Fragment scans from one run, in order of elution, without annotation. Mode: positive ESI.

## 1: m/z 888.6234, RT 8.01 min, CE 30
184.073: 100.00, 404.922: 10.20, 611.494: 11.41, 669.238: 10.87, 753.349: 10.98,
847.079: 11.74

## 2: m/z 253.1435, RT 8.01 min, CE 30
69.211: 83.98, 82.718: 100.00, 82.745: 86.67, 96.693: 96.09, 96.721: 88.28,
112.886: 91.41, 136.494: 93.41, 224.648: 91.06

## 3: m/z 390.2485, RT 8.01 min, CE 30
88.112: 24.38, 131.114: 13.73, 149.023: 100.00, 167.034: 18.58, 299.111: 13.51

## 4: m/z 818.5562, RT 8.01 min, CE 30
86.097: 5.29, 124.999: 2.58, 184.073: 100.00, 185.076: 20.48, 186.078: 7.84,
757.059: 2.24

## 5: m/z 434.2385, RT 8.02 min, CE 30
80.007: 77.10, 88.112: 100.00, 126.055: 75.59, 179.037: 74.41, 354.254: 76.12,
424.677: 80.57

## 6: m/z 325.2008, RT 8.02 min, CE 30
60.706: 99.71, 77.018: 95.70, 102.571: 90.09, 111.357: 95.26, 120.729: 89.36,
134.423: 84.96, 187.941: 100.00

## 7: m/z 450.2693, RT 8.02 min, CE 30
88.112: 99.80, 171.923: 95.17, 222.175: 80.18, 328.915: 100.00

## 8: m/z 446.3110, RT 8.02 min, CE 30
69.635: 87.06, 84.108: 95.56, 191.571: 100.00, 335.658: 96.78

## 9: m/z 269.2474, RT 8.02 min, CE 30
56.774: 100.00, 69.106: 95.31, 88.813: 90.14

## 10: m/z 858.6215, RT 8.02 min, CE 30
121.944: 7.33, 128.667: 7.48, 184.073: 100.00, 185.077: 9.54

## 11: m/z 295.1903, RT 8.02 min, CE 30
54.745: 97.61, 58.553: 84.72, 77.997: 82.18, 123.081: 100.00, 204.502: 85.64,
205.425: 90.09, 217.365: 90.92

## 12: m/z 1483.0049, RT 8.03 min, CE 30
184.052: 3.94, 184.073: 100.00, 185.077: 6.74, 347.071: 2.69, 510.454: 2.26,
766.534: 2.95, 767.550: 3.38, 1277.921: 3.06

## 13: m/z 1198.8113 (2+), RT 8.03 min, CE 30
165.952: 5.84, 184.073: 100.00, 185.077: 5.82, 237.419: 5.50, 263.184: 5.71,
304.556: 5.40, 502.324: 5.68, 524.318: 10.99, 605.459: 10.19, 637.194: 5.37,
643.470: 19.68, 767.462: 7.24, 788.500: 7.48, 789.516: 7.33, 826.534: 16.61

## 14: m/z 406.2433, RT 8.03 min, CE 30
60.107: 87.40, 134.693: 88.43, 137.594: 100.00, 356.881: 96.34

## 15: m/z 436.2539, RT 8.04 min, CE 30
67.281: 78.27, 131.790: 87.01, 151.763: 84.28, 186.002: 91.70, 271.194: 100.00

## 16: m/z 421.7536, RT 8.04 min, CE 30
131.003: 48.32, 176.112: 46.56, 212.128: 49.51, 341.179: 100.00, 384.839: 49.46

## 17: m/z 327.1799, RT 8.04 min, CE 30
68.581: 82.47, 124.141: 100.00, 199.805: 75.15

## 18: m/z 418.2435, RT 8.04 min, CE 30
84.217: 75.98, 90.497: 85.25, 92.985: 100.00

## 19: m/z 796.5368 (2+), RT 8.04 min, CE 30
154.829: 4.78, 184.073: 100.00, 252.810: 4.64, 524.315: 9.34, 525.317: 5.61,
546.129: 4.64, 597.491: 7.53, 605.456: 11.72, 643.469: 9.25, 729.444: 5.66

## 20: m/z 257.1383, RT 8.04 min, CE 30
153.029: 100.00

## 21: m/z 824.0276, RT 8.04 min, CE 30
184.073: 100.00, 202.108: 3.46, 384.397: 2.76, 487.251: 2.98, 491.453: 2.66,
502.329: 4.24, 524.315: 8.08, 641.506: 2.82, 766.540: 5.36

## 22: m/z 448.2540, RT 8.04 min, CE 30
64.018: 43.92, 88.112: 100.00, 149.024: 46.31, 223.903: 47.49, 435.197: 45.53

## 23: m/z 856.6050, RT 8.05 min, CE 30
93.604: 3.40, 108.403: 3.59, 111.239: 4.01, 184.073: 100.00, 195.618: 4.45,
262.508: 3.62, 270.614: 4.58, 294.652: 3.72, 410.184: 3.88, 751.572: 4.36

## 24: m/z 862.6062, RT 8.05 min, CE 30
184.073: 100.00, 804.547: 4.33

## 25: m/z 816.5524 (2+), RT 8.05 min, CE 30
184.073: 100.00, 816.559: 2.84

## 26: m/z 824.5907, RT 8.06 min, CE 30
184.073: 100.00, 202.108: 3.16, 524.315: 2.24, 766.534: 4.18

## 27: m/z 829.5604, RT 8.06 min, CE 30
184.073: 100.00

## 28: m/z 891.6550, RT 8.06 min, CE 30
103.876: 18.98, 184.073: 100.00, 239.938: 20.36, 300.691: 22.69, 535.287: 22.09,
690.644: 26.54

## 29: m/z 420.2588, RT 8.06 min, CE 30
106.018: 100.00, 119.983: 84.03, 129.942: 99.41, 201.148: 92.33

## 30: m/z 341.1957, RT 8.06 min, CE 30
74.017: 100.00, 77.762: 89.11, 97.065: 89.21, 212.909: 98.97

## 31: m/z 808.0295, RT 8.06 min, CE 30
86.096: 5.07, 124.999: 2.28, 184.073: 100.00, 185.077: 34.42, 186.078: 24.91,
187.081: 2.98

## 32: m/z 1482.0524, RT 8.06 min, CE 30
184.073: 100.00, 185.077: 5.23, 716.521: 2.43, 766.539: 2.76, 767.543: 3.25

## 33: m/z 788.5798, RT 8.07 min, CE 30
86.096: 21.29, 123.117: 2.43, 146.982: 57.67, 184.073: 23.12, 202.107: 4.25,
299.258: 7.02, 427.220: 2.25, 487.222: 3.38, 583.473: 10.38, 605.454: 100.00,
606.457: 18.24, 729.446: 33.01, 730.444: 4.40

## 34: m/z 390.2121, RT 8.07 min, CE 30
51.047: 14.03, 104.036: 15.41, 149.023: 100.00, 218.991: 18.73

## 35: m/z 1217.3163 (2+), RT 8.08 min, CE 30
184.073: 100.00, 292.387: 12.15, 643.470: 32.37, 804.556: 20.24

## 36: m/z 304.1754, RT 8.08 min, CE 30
51.206: 86.13, 59.454: 88.92, 73.640: 96.48, 119.942: 89.40, 214.885: 100.00

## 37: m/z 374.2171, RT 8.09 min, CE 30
74.288: 85.24, 88.435: 100.00, 234.543: 99.02

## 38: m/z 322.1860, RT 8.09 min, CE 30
66.924: 83.45, 73.879: 81.01, 93.393: 91.70, 93.553: 82.23, 98.233: 100.00,
230.827: 84.81, 296.554: 88.96

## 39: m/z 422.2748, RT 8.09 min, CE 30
241.369: 63.53, 277.930: 54.30, 341.179: 100.00

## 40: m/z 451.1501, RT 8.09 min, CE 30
65.043: 76.90, 93.903: 85.06, 118.470: 72.80, 122.567: 84.81, 123.116: 100.00

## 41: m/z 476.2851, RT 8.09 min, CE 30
52.483: 72.17, 62.784: 79.35, 67.294: 82.23, 170.438: 86.96, 221.817: 100.00,
235.546: 70.31, 245.409: 80.96, 269.448: 76.37, 275.962: 85.55

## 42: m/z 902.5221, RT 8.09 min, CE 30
95.831: 60.60, 122.352: 63.43, 147.202: 70.56, 184.073: 89.94, 187.956: 69.63,
282.511: 70.36, 331.637: 76.32, 842.510: 100.00

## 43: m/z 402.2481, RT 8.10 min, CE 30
70.042: 55.81, 88.112: 79.64, 266.901: 61.38, 341.179: 100.00

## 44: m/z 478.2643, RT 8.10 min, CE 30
55.822: 38.89, 58.091: 42.50, 58.868: 38.82, 88.112: 100.00, 144.015: 41.04,
312.437: 41.14

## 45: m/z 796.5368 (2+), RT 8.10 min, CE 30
153.613: 5.92, 184.073: 100.00, 185.076: 6.84, 229.615: 7.23, 234.758: 6.38,
310.080: 7.70, 524.315: 15.00, 605.446: 9.85, 643.473: 10.49, 644.476: 8.28

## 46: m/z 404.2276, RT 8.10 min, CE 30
56.979: 66.70, 88.111: 100.00, 295.097: 72.85, 312.777: 76.27

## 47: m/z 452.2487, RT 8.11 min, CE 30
54.001: 71.88, 89.059: 100.00, 91.939: 74.12, 160.926: 72.36, 239.149: 75.98

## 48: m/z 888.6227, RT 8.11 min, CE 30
95.645: 8.23, 184.073: 100.00, 247.958: 9.04, 357.034: 9.75

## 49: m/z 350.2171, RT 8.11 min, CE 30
52.143: 85.40, 64.416: 73.24, 66.815: 87.30, 197.162: 100.00

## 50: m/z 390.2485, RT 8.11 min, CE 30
51.707: 10.17, 62.262: 9.89, 79.453: 11.61, 149.023: 100.00, 239.264: 11.44,
277.244: 10.60

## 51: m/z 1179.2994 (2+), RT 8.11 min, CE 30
184.073: 100.00, 207.080: 9.25, 445.654: 11.10, 524.314: 11.76, 605.457: 14.48,
643.471: 14.86, 729.449: 11.49, 767.255: 10.26, 788.521: 12.72, 828.537: 9.13

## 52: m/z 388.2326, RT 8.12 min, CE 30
82.864: 34.38, 88.112: 100.00, 92.987: 32.59, 123.723: 40.70, 171.760: 37.08

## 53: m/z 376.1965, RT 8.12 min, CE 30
120.906: 88.96, 154.012: 100.00, 208.044: 95.02, 230.886: 97.27

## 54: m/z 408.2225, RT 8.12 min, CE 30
55.945: 89.21, 63.568: 96.09, 88.262: 90.33, 104.259: 99.90, 104.268: 93.55,
153.225: 100.00

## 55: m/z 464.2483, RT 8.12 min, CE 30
56.624: 93.36, 72.811: 81.98, 134.982: 100.00

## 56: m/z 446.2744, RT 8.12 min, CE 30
85.031: 88.62, 88.111: 97.12, 164.918: 73.58, 246.743: 100.00, 407.040: 76.66

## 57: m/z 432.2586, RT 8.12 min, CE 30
73.372: 60.30, 79.777: 44.43, 88.112: 100.00, 117.292: 49.61, 152.838: 56.59

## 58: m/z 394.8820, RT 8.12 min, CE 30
70.611: 100.00, 80.961: 88.72

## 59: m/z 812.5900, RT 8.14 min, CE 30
184.073: 100.00, 219.226: 2.59, 331.673: 2.58, 353.651: 3.04, 536.054: 3.52,
741.280: 2.84

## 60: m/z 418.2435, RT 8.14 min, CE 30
88.112: 100.00, 167.078: 54.54, 180.911: 46.92, 314.833: 49.95

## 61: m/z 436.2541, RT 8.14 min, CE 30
64.981: 24.12, 76.082: 26.17, 99.044: 22.51, 149.023: 100.00

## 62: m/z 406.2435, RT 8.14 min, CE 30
60.751: 81.74, 65.978: 73.97, 82.145: 86.91, 222.527: 100.00, 267.921: 78.27

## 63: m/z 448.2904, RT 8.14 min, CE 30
50.973: 40.75, 88.112: 100.00, 260.131: 39.16, 365.881: 39.04

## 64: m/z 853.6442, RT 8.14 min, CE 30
146.982: 30.74, 184.073: 100.00, 670.489: 29.32

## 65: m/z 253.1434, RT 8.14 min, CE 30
50.876: 85.06, 53.483: 90.58, 85.046: 100.00, 163.147: 81.88

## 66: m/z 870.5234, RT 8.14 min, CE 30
146.982: 32.81, 184.073: 100.00, 258.305: 18.09, 300.012: 19.42, 497.514: 17.55,
605.459: 59.18, 729.441: 37.65, 788.529: 36.74

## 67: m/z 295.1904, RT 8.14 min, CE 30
50.910: 84.14, 123.080: 100.00, 195.185: 83.33

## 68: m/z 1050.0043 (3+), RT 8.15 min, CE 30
453.222: 97.78, 949.630: 86.71, 1598.831: 100.00

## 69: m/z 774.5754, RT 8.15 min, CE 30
83.026: 7.93, 97.379: 7.40, 184.073: 100.00, 273.369: 8.04, 716.501: 7.73

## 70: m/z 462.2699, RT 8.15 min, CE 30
51.014: 42.04, 88.112: 100.00, 171.017: 47.29, 451.810: 55.08

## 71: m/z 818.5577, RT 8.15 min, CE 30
180.812: 5.28, 184.073: 100.00, 185.077: 14.21, 198.093: 5.11, 267.049: 4.25

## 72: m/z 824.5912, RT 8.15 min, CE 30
184.073: 100.00, 641.511: 4.39, 766.536: 4.50

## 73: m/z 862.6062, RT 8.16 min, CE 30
125.000: 2.56, 184.073: 100.00, 804.559: 3.03

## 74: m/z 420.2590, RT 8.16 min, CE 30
53.029: 97.41, 65.766: 96.24, 81.790: 100.00

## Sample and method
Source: Caenorhabditis elegans
Instrument: Thermo Orbitrap ID-X Tribrid
Run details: time: day 1 adult; medium: NGM plates with OP50, 51 mM NaCl; material: whole worms (day 1 adults); method: positive mode lipidomics, C18; genotype: osm-8(dr170) ptr-23(dr180) double mutant; chromatography: Reversed phase; Thermo Accucore Vanquish C18+ UHPLC (100 x 2.1mm, 1.5um)
Study: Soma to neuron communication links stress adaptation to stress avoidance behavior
